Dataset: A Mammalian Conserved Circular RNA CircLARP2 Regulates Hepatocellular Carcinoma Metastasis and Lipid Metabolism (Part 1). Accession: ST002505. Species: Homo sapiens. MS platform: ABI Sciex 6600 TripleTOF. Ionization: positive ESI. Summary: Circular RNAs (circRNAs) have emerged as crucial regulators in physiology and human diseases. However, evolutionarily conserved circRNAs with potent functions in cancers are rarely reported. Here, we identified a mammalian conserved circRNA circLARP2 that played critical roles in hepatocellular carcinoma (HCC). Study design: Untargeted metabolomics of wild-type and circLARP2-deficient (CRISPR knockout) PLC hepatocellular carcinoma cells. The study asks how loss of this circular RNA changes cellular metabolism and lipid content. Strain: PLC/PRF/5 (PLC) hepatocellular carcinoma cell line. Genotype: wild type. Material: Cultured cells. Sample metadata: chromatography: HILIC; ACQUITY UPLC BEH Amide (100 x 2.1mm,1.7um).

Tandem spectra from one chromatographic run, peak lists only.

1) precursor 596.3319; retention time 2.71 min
intense (> 40 %): 184.0759 | faint (≤ 10 %): 86.0946 / 146.9747 / 413.2441

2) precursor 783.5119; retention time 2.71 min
intense (> 40 %): 666.4992 / 725.5279 / 783.5128 | moderate (10–40 %): 184.0721 / 600.5093 / 723.5232 / 724.4722

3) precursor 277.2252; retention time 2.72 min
intense (> 40 %): 277.2281 | moderate (10–40 %): 44.0522 / 95.0864 / 185.2102 / 204.1306 / 204.1486

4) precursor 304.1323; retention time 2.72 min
intense (> 40 %): 69.0753 / 111.1148 / 277.1018 / 304.1356

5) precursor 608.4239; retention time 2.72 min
intense (> 40 %): 184.0722 | moderate (10–40 %): 268.1161 / 608.4177

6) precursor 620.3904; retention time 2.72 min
intense (> 40 %): 184.0760 / 620.3856

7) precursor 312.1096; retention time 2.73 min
intense (> 40 %): 136.0640 | moderate (10–40 %): 71.0098 / 80.9518 / 121.0984 / 137.0558 / 141.0292 / 159.0354 / 294.2312

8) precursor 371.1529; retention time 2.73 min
intense (> 40 %): 85.0314 / 89.0600 / 114.0611 / 129.0591 / 136.0443 / 136.0591 / 258.0876 / 268.2542 | moderate (10–40 %): 45.0313 / 86.0268 / 112.0470 / 258.1056

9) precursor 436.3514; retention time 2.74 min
intense (> 40 %): 86.0920 / 86.1025 / 114.0566 / 124.9999 / 184.0779

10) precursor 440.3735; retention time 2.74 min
intense (> 40 %): 85.0275 | moderate (10–40 %): 136.0575 / 155.0505 / 184.0703 / 381.3016

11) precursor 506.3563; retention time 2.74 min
intense (> 40 %): 506.3533 | moderate (10–40 %): 104.0999 / 110.0598 / 184.0665 / 184.0780 / 240.0800

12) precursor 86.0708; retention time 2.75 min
intense (> 40 %): 68.0502

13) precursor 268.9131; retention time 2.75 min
intense (> 40 %): 136.0624 / 137.0625

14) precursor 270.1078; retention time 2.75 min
intense (> 40 %): 136.0608 / 137.0609 | moderate (10–40 %): 138.0646 | faint (≤ 10 %): 57.0303

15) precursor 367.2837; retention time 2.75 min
intense (> 40 %): 136.0591 / 217.0600

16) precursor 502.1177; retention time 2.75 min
intense (> 40 %): 136.0591 | moderate (10–40 %): 136.0723

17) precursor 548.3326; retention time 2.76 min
intense (> 40 %): 184.0703 | faint (≤ 10 %): 104.0956

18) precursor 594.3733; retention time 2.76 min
intense (> 40 %): 184.0665

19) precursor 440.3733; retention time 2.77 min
intense (> 40 %): 85.0301 / 136.0640 / 184.0722 | moderate (10–40 %): 114.0566 / 136.0509 / 184.0798 / 261.2464 / 279.2697 / 294.0890 / 434.3458

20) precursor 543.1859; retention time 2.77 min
intense (> 40 %): 136.0673 / 408.1269 / 408.1553 | moderate (10–40 %): 184.0703 / 185.0687 / 360.1161 / 390.1299

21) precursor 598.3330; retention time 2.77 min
intense (> 40 %): 184.0683 | moderate (10–40 %): 59.0730 / 222.0801 / 222.0989 / 327.1145 | faint (≤ 10 %): 58.0632 / 114.0566 / 268.0840 / 282.1019 / 340.1269 / 368.1497 / 396.1677 / 411.1872 / 439.1856 / 440.2022 / 487.1985

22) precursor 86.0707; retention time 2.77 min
intense (> 40 %): 58.0664

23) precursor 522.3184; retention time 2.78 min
intense (> 40 %): 184.0779 | moderate (10–40 %): 104.1085 | faint (≤ 10 %): 86.0985 / 504.3408

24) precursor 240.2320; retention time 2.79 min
intense (> 40 %): 57.0663 / 67.0534 / 69.0729 / 87.0228 / 95.0809 / 139.0884 / 155.0573

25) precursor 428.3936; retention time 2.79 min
intense (> 40 %): 85.0274 | moderate (10–40 %): 86.0320 | faint (≤ 10 %): 57.0695 / 60.0784 / 70.0668 / 71.0832 / 81.0707 / 87.0320 / 111.1177 / 121.0999 / 144.1046 / 267.2538 / 369.2990 / 426.3176 / 426.3553 / 426.3785

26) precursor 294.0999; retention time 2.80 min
intense (> 40 %): 114.0655 / 136.0574 | moderate (10–40 %): 113.0413 | faint (≤ 10 %): 59.0525 / 59.0590 / 69.0332 / 73.0239 / 86.0802 / 99.0233 / 115.0160 / 135.0642 / 162.0711

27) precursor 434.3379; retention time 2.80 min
intense (> 40 %): 125.0014 / 184.0701 | moderate (10–40 %): 60.0774 / 80.9492 / 86.0907 / 86.0998 / 114.0715 / 184.0797

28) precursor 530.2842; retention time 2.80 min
intense (> 40 %): 103.0358 / 203.1919 / 389.2475 / 389.2586 / 389.2752 / 487.2354 / 530.2780 | moderate (10–40 %): 44.0503 / 57.0356 / 107.0932 / 119.0826 / 136.0524 / 164.0143 / 184.0701 / 187.1409 / 269.2123 / 367.2603 / 367.2764 / 389.3002 / 487.2540

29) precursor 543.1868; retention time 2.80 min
intense (> 40 %): 136.0557 / 408.1437 | faint (≤ 10 %): 276.0850 / 294.0864 / 350.1091 / 360.1266 / 390.0963 / 390.1297

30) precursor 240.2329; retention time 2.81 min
intense (> 40 %): 57.0727 / 69.0717 / 71.0844 / 108.0770 / 133.0370
